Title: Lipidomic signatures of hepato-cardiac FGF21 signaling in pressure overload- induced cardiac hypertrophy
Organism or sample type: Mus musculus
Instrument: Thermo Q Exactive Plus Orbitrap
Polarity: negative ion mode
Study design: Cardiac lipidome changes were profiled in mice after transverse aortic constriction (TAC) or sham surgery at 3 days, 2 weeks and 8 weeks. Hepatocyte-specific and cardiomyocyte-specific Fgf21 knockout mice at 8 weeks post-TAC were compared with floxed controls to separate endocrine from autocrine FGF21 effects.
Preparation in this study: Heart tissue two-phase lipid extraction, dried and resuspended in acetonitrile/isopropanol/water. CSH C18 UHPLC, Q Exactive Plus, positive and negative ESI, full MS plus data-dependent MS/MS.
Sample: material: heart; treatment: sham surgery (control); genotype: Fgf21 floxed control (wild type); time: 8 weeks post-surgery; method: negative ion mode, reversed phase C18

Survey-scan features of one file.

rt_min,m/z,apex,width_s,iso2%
14.99,599.0350,5.9e4,6,-
15.00,659.0361,6.3e4,83,-
15.00,541.0313,6.2e4,57,-
15.00,332.9983,5.9e4,15,-
15.01,746.6155,2.9e5,8,-
15.01,473.2830,2.0e5,10,-
15.01,1027.8676,7.7e4,28,-
15.01,605.0269,6.2e4,49,-
15.02,1469.9477,2.4e5,5,-
15.02,709.6477,9.2e4,8,-
15.03,595.0229,8.2e4,63,-
15.03,481.0132,7.7e4,113,-
15.03,312.1676,7.6e4,63,-
15.03,523.0234,6.7e4,31,-
15.04,722.6678,1.0e5,4,-
15.04,597.0560,7.7e4,142,-
15.04,337.2062,7.2e4,138,-
15.04,299.0163,6.0e4,16,-
15.07,445.0321,6.9e4,97,-
15.08,405.0172,9.7e4,166,-
15.08,577.0321,8.1e4,102,-
15.08,207.1132,6.5e4,35,-
15.08,401.0426,6.5e4,52,-
15.08,461.0437,6.1e4,25,-
15.09,230.9881,7.3e4,6,-
15.09,601.0311,6.6e4,116,-
15.09,275.1405,5.8e4,18,-
15.10,748.4875,1.4e5,5,-
15.10,736.9897,7.2e4,6,-
15.11,367.0042,7.7e4,70,-
15.11,643.0411,7.1e4,92,-
15.11,607.0598,6.3e4,18,-
15.11,276.9917,6.0e4,12,-
15.12,268.9858,6.8e4,57,-
15.12,623.0543,6.6e4,82,-
15.12,657.0570,6.2e4,46,-
15.13,477.0382,7.7e4,68,-
15.13,605.0443,6.2e4,14,-
15.13,523.0404,5.8e4,48,-
15.14,331.0228,5.8e4,22,-
15.16,479.0339,8.3e4,122,-
15.16,433.0487,6.6e4,52,-
15.16,557.0256,6.5e4,82,-
15.16,427.0214,6.0e4,8,-
15.16,651.0492,5.8e4,29,-
15.17,230.9881,7.5e4,4,-
15.17,1435.9657,5.9e4,4,-
15.18,232.9295,7.1e4,6,-
15.18,363.0296,5.8e4,18,-
15.19,289.0118,9.9e4,13,-
15.19,258.9009,8.3e4,11,-
15.19,209.8799,8.1e4,7,-
15.19,212.9974,7.6e4,19,-
15.19,385.0313,7.5e4,16,-
15.19,176.8866,7.4e4,20,-
15.19,224.9951,7.4e4,322,-
15.19,571.0415,6.8e4,35,-
15.19,844.5967,6.7e4,6,-
15.19,255.0061,6.1e4,22,-
15.19,164.9958,6.0e4,11,-
15.19,162.8872,6.0e4,20,-
15.19,541.0510,6.0e4,87,-
15.19,631.0417,5.8e4,29,-
15.21,158.8919,2.9e5,18,-
15.22,205.8770,1.4e5,7,-
15.22,199.8502,9.9e4,10,-
15.22,198.9035,8.5e4,3,-
15.22,206.8784,7.3e4,9,-
15.22,539.0352,6.8e4,30,-
15.22,247.8923,6.1e4,3,-
15.22,1398.9530,6.0e4,4,-
15.22,303.0075,5.9e4,30,-
15.23,244.8971,1.9e5,5,-
15.23,208.8483,1.8e5,7,-
15.23,212.8451,1.2e5,8,-
15.23,201.8791,1.2e5,9,-
15.23,217.8776,9.5e4,4,-
15.23,333.0186,8.5e4,59,-
15.23,216.8479,7.8e4,8,-
15.23,190.8584,6.1e4,4,-
15.24,210.8480,3.6e5,8,-
15.24,637.0331,6.4e4,41,-
15.24,421.0123,6.1e4,33,-
15.25,339.0088,1.0e5,51,-
15.25,497.0247,8.1e4,137,-
15.25,527.0351,8.0e4,54,-
15.25,381.0201,7.8e4,70,-
15.25,230.9879,6.7e4,6,-
15.26,1423.9665,2.9e5,6,47
15.26,435.0278,6.1e4,15,-
15.26,180.9908,5.8e4,40,-
15.27,208.8482,7.4e4,5,-
15.27,417.0175,7.4e4,274,-
15.27,509.0245,6.6e4,66,-
15.27,195.0066,5.9e4,33,-
15.28,724.9895,1.4e5,6,-
15.28,231.0047,7.7e4,78,-
15.28,691.0422,7.0e4,26,-
15.29,1471.9638,1.5e5,9,-
15.29,293.1798,1.4e5,35,-
15.29,431.0164,8.8e4,64,-
15.29,245.0042,7.7e4,71,-
15.29,399.0104,7.7e4,64,-
15.29,513.0192,7.2e4,76,-
15.29,619.0423,6.8e4,66,-
15.29,559.0217,5.8e4,34,-
15.30,545.0259,8.0e4,59,-
15.30,673.0518,6.4e4,50,-
15.30,335.0141,6.3e4,71,-
15.30,397.0310,6.3e4,39,-
15.32,724.4878,2.0e5,5,-
15.32,230.9882,6.8e4,6,-
15.32,287.0128,5.8e4,6,-
15.33,499.0408,6.8e4,54,-
15.33,427.0413,6.0e4,17,-
15.33,679.0229,5.8e4,5,-
15.34,509.0444,7.6e4,18,-
15.34,397.2273,6.4e4,50,-
15.35,549.0380,5.8e4,47,-
15.36,293.1797,1.4e5,17,-
15.36,611.0344,7.2e4,270,-
15.36,599.0349,6.0e4,45,-
15.37,269.0023,6.8e4,40,-
15.45,176.8584,4.0e5,25,-
15.45,610.5617,7.0e4,15,-
15.45,237.8675,6.7e4,6,-
15.46,246.8949,7.4e4,7,-
15.46,582.5305,6.2e4,24,-
15.46,166.0498,6.1e4,130,-
15.46,483.0458,6.0e4,76,-
15.49,199.8502,1.1e5,9,-
15.49,513.0358,6.2e4,6,-
15.49,505.0120,5.8e4,66,-
15.51,158.8919,2.7e5,7,-
15.51,161.8883,7.0e4,7,-
15.51,172.8887,6.4e4,42,-
15.51,633.0378,6.1e4,65,-
15.52,551.0336,8.1e4,83,-
15.52,367.0205,6.2e4,55,-
15.53,647.0534,7.1e4,37,-
15.53,230.9881,6.4e4,5,-
15.54,1425.9815,1.8e5,7,-
15.54,547.0216,9.6e4,24,-
15.54,537.0180,6.3e4,34,-
15.54,563.0535,6.0e4,26,-
15.56,653.0452,6.9e4,105,-
15.56,725.4954,6.7e4,8,-
15.57,1474.9834,7.6e4,9,-
15.57,629.0625,5.8e4,11,-
15.58,385.0115,7.1e4,69,-
15.61,1478.0126,3.3e5,7,47
15.63,391.0025,6.4e4,58,-
15.63,305.0033,5.9e4,12,-
15.64,158.8919,2.3e5,12,-
15.64,589.0321,6.0e4,75,-
15.65,629.0256,6.2e4,57,-
15.67,181.8562,1.6e5,26,-
15.67,230.9881,6.0e4,6,-
15.69,180.8551,3.3e5,16,-
15.69,211.8493,2.7e5,34,-
15.69,159.0844,1.2e5,12,-
15.69,189.8605,7.9e4,14,-
15.69,234.8197,7.5e4,5,-
15.69,236.8686,7.5e4,17,-
15.69,435.0277,6.6e4,32,-
15.69,525.0192,6.3e4,50,-
15.69,515.0520,6.0e4,19,-
15.70,258.9009,8.5e4,154,-
15.70,338.8581,8.1e4,63,-
15.70,397.0113,6.7e4,17,-
15.70,567.0286,6.5e4,88,-
15.70,174.8275,6.4e4,6,-
15.70,167.8333,6.2e4,8,-
15.70,336.9934,5.9e4,28,-
15.71,293.1797,1.2e5,10,-
15.71,233.8695,7.1e4,9,-
15.73,246.8237,3.4e5,77,-
15.73,163.8392,1.8e5,8,-
15.73,211.8463,1.6e5,28,-
15.73,242.9057,1.5e5,47,-
15.73,242.8234,1.5e5,59,-
15.73,335.8568,9.0e4,17,-
15.73,643.0413,8.5e4,21,-
15.74,228.1350,6.4e4,124,-
15.74,174.8280,6.2e4,4,-
15.74,234.1245,5.8e4,6,-
15.76,218.8752,1.3e5,10,-
15.77,610.5617,6.3e4,13,-
15.79,235.9306,7.4e4,13,-
15.80,437.0234,9.8e4,80,-
15.80,252.9905,6.0e4,24,-
15.81,633.0377,6.3e4,64,-
15.83,158.8919,2.5e5,8,-
15.83,860.5917,7.0e4,7,-
15.83,162.8873,6.7e4,14,-
15.84,219.1133,1.9e5,276,-
15.84,297.0169,5.8e4,9,-
15.85,293.1797,1.3e5,9,-
15.85,1455.0163,7.6e4,8,-
15.85,535.0222,6.0e4,96,-
15.85,298.9963,5.8e4,18,-
15.86,1427.9979,7.6e4,9,-
15.87,249.1244,7.0e4,53,-
15.87,1480.0282,6.5e4,7,-
15.87,206.9879,5.8e4,4,-
15.88,175.0502,7.6e4,72,-
15.88,230.9880,6.2e4,7,-
15.90,166.0862,1.8e5,85,-
15.90,214.0980,9.7e4,76,-
15.90,541.0314,7.2e4,23,-
15.90,203.0818,6.4e4,55,-
15.93,158.8919,2.2e5,8,-
15.94,315.0279,5.8e4,15,-
15.95,212.9974,8.0e4,37,-
15.95,433.0487,6.0e4,27,-
15.96,451.0027,6.1e4,93,-
15.96,653.0449,5.8e4,4,-
15.98,485.0249,6.8e4,142,-
15.98,167.8333,6.6e4,9,-
15.98,385.0314,6.1e4,26,-
15.98,336.9934,6.1e4,16,-
15.99,182.8556,3.9e5,50,-
15.99,206.8501,3.8e5,172,-
15.99,197.8513,3.8e5,10,-
15.99,219.8747,3.4e5,8,-
15.99,176.8584,3.2e5,27,-
15.99,161.9124,3.0e5,8,-
15.99,208.8484,2.6e5,12,-
15.99,209.8799,2.5e5,9,-
15.99,244.8229,2.4e5,59,-
15.99,243.9529,2.2e5,8,-
15.99,199.8503,1.9e5,34,-
15.99,212.8451,1.8e5,13,-
15.99,178.8554,1.7e5,19,-
15.99,245.8243,1.5e5,43,-
15.99,218.8773,1.5e5,92,-
15.99,153.8674,1.4e5,9,-
15.99,334.8556,1.3e5,62,-
15.99,156.0654,1.3e5,149,-
15.99,177.9075,1.1e5,6,-
15.99,216.8479,1.1e5,13,-
15.99,234.8196,9.9e4,5,-
15.99,382.1315,8.6e4,22,-
15.99,236.8686,7.1e4,55,-
15.99,191.8572,7.1e4,10,-
15.99,623.0348,6.1e4,22,-
15.99,665.0445,5.9e4,50,-
16.02,170.8321,3.8e5,10,-
16.02,195.8543,3.7e5,8,-
16.02,201.8791,3.2e5,10,-
16.02,165.8362,2.7e5,8,-
16.02,163.8391,2.7e5,8,-
16.02,173.8813,2.4e5,8,-
16.02,206.8784,2.1e5,12,-
16.02,336.8564,1.9e5,75,-
16.02,189.8605,1.5e5,8,-
16.02,185.9102,1.3e5,5,-
16.02,199.8482,1.3e5,8,-
16.02,218.8752,1.3e5,10,-
16.02,333.8567,1.2e5,75,-
16.02,249.8919,1.2e5,11,-
16.02,201.8582,1.2e5,30,-
16.02,239.8682,1.1e5,14,-
16.02,155.8644,1.1e5,8,-
16.02,194.8526,1.0e5,8,-
16.02,224.8264,9.9e4,9,-
16.02,174.8279,9.2e4,8,-
16.02,197.9056,9.1e4,8,-
16.02,237.8675,8.9e4,9,-
16.02,247.8989,8.3e4,16,-
16.02,233.8695,8.1e4,12,-
16.02,201.8472,7.2e4,8,-
16.02,417.0373,6.2e4,9,-
16.02,200.1033,6.2e4,79,-
16.02,212.9102,6.2e4,38,-
16.02,377.0249,6.2e4,12,-
16.02,215.0820,5.8e4,16,-
16.04,175.0866,9.1e4,88,-
16.04,453.0184,7.9e4,148,-
16.04,623.0543,7.0e4,15,-
16.04,332.9984,6.9e4,61,-
16.04,367.0042,6.8e4,26,-
16.04,331.0228,6.3e4,6,-
16.04,191.8576,6.1e4,6,-
16.04,230.9880,6.0e4,8,-
16.06,186.1126,3.7e5,75,-
16.06,976.8353,1.3e5,3,-
16.06,284.9971,6.8e4,56,-
16.06,477.0183,5.8e4,15,-
16.07,235.1449,1.0e5,133,-
16.12,158.8918,2.3e5,6,-
16.13,573.0374,6.0e4,30,-
16.15,232.9295,5.9e4,10,-
16.16,238.9321,7.0e4,14,-
16.16,206.9880,6.1e4,7,-
16.18,381.2326,6.7e4,33,-
16.20,235.9306,6.7e4,10,-
16.21,221.1290,3.3e5,58,-
16.21,176.0706,1.6e5,59,-
16.22,730.6199,2.1e5,6,-
16.22,159.0552,2.0e5,20,-
16.22,275.1405,8.9e4,31,-
16.22,209.0925,8.8e4,75,-
16.22,172.8887,7.3e4,14,-
16.22,220.1086,7.1e4,70,-
16.22,298.9964,5.8e4,18,-
16.23,279.1716,2.2e5,30,-
16.23,207.1132,9.5e4,63,-
16.23,582.5306,7.9e4,16,-
16.23,709.6476,7.8e4,7,-
16.23,286.1413,7.7e4,68,-
16.23,379.2695,6.0e4,14,-
16.25,371.0151,9.1e4,63,-
16.26,613.0507,6.3e4,56,-
16.26,860.5918,6.0e4,21,-
16.28,493.0498,6.3e4,19,-
16.29,421.0122,7.2e4,62,-
16.29,473.0055,5.9e4,11,-
16.29,308.9982,5.8e4,15,-
16.30,363.0095,6.4e4,5,-
16.30,193.8147,6.2e4,6,-
16.31,214.8508,2.9e5,11,-
16.31,214.8458,2.2e5,16,-
16.31,209.9483,1.5e5,21,-
16.31,395.0155,6.4e4,59,-
16.31,569.0245,6.2e4,86,-
16.31,281.0056,5.8e4,5,-
16.31,245.0042,5.8e4,27,-
16.32,204.8782,3.3e5,7,-
16.32,205.8770,3.3e5,11,-
16.32,179.8560,3.1e5,8,-
16.32,165.8362,2.9e5,5,-
16.32,163.8391,2.7e5,6,-
16.32,168.8351,2.3e5,14,-
16.32,243.9529,2.1e5,5,-
16.32,203.8774,2.0e5,9,-
16.32,184.8577,2.0e5,8,-
16.32,172.8292,1.9e5,15,-
16.32,153.8674,1.3e5,9,-
16.32,189.8605,1.2e5,5,-
16.32,213.8464,1.2e5,6,-
16.32,222.8293,1.1e5,7,-
16.32,220.8725,9.2e4,14,-
16.32,172.8309,9.1e4,9,-
16.32,625.0502,7.2e4,119,-
16.32,234.8197,7.1e4,5,-
16.32,643.0412,7.0e4,113,-
16.32,167.8332,6.8e4,11,-
16.32,185.9102,6.5e4,4,-
16.32,225.9262,6.4e4,15,-
16.32,233.8694,6.2e4,5,-
16.32,477.0183,6.0e4,9,-
16.35,615.0464,8.4e4,21,-
16.35,601.0314,7.7e4,12,-
16.35,315.0078,7.5e4,199,-
16.35,247.8988,7.0e4,6,-
16.35,197.9056,7.0e4,14,-
16.35,397.0114,6.2e4,25,-
16.35,507.0285,6.0e4,17,-
16.35,571.0415,5.9e4,65,-
16.35,274.9959,5.8e4,59,-
16.35,222.8737,5.8e4,10,-
16.36,267.1353,6.2e4,29,-
16.36,230.9880,5.8e4,4,-
16.39,511.0401,7.4e4,134,-
16.40,265.1559,6.6e4,71,-
16.44,243.0774,2.7e5,83,-
16.44,725.6424,2.2e5,6,-
16.44,253.1194,1.7e5,74,-
16.44,190.0864,1.1e5,19,-
16.44,709.6478,1.0e5,8,-
16.44,205.0975,9.4e4,70,-
16.44,217.0977,8.0e4,42,-
16.44,223.1083,7.7e4,80,-
16.44,221.0927,7.4e4,93,-
16.44,194.0814,7.2e4,70,-
16.44,165.0658,7.1e4,47,-
16.44,193.0974,7.1e4,63,-
16.44,215.0820,7.0e4,21,-
16.44,173.0709,6.9e4,26,-
16.44,207.0768,6.8e4,20,-
16.44,249.1244,5.9e4,31,-
16.45,581.5270,2.2e5,7,-
16.45,609.5581,2.1e5,8,-
16.45,1027.8679,9.1e4,6,-
16.45,701.5850,9.0e4,6,-
16.45,637.5897,7.1e4,6,-
16.45,232.9296,6.4e4,14,-
16.45,265.1197,6.1e4,3,-
16.45,673.4826,6.0e4,133,-
16.47,236.9300,1.6e5,106,-
16.49,163.8865,1.5e5,80,-
16.49,429.0371,6.0e4,63,-
16.50,541.0313,6.7e4,74,-
16.52,233.9303,1.2e5,14,-
16.52,279.0065,6.7e4,165,-
16.52,321.8146,6.0e4,6,-
16.52,623.0544,5.9e4,22,-
16.53,234.9292,1.1e5,85,-
16.53,229.0090,9.2e4,154,-
